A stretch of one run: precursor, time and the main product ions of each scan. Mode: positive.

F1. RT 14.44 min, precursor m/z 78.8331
61.0108:342 / 62.0186:85 / 62.9901:36 / 63.9979:1000

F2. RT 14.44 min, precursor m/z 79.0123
61.0108:337 / 62.0186:81 / 62.9901:36 / 63.9979:1000

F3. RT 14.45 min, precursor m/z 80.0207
53.0388:11 / 62.0103:78 / 62.0142:207 / 62.9901:11 / 63.0181:18 / 63.0220:50 / 63.9979:346 / 64.9974:227 / 65.0012:284 / 80.0217:378 / 80.0246:1000

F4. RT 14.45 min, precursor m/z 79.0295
61.0108:337 / 62.0187:84 / 62.9901:35 / 63.9979:1000

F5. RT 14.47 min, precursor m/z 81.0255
63.0066:362 / 64.0144:86 / 64.9859:36 / 65.9936:1000

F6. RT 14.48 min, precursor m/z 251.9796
80.9480:1000 / 219.9611:23 / 237.9725:21 / 251.9798:169

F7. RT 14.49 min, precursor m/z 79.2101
61.0108:337 / 62.0187:86 / 62.9901:35 / 63.9979:1000

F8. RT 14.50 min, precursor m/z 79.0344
61.0108:350 / 62.0186:87 / 62.9901:36 / 63.9979:1000

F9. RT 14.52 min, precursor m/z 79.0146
61.0109:344 / 62.0187:83 / 62.9901:36 / 63.9979:1000

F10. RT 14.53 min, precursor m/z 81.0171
63.0066:214 / 64.0145:50 / 64.9859:20 / 65.9937:588 / 81.0171:1000

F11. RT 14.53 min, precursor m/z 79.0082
61.0109:344 / 62.0187:83 / 62.9901:34 / 63.9979:1000

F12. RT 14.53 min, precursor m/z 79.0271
61.0109:333 / 62.0187:84 / 62.9901:35 / 63.9979:1000

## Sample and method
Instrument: Q Exactive HF
Material: river surface water
Setting: river, Luxembourg monitoring
Method: LC-HRMS Q Exactive HF, positive mode
Extract: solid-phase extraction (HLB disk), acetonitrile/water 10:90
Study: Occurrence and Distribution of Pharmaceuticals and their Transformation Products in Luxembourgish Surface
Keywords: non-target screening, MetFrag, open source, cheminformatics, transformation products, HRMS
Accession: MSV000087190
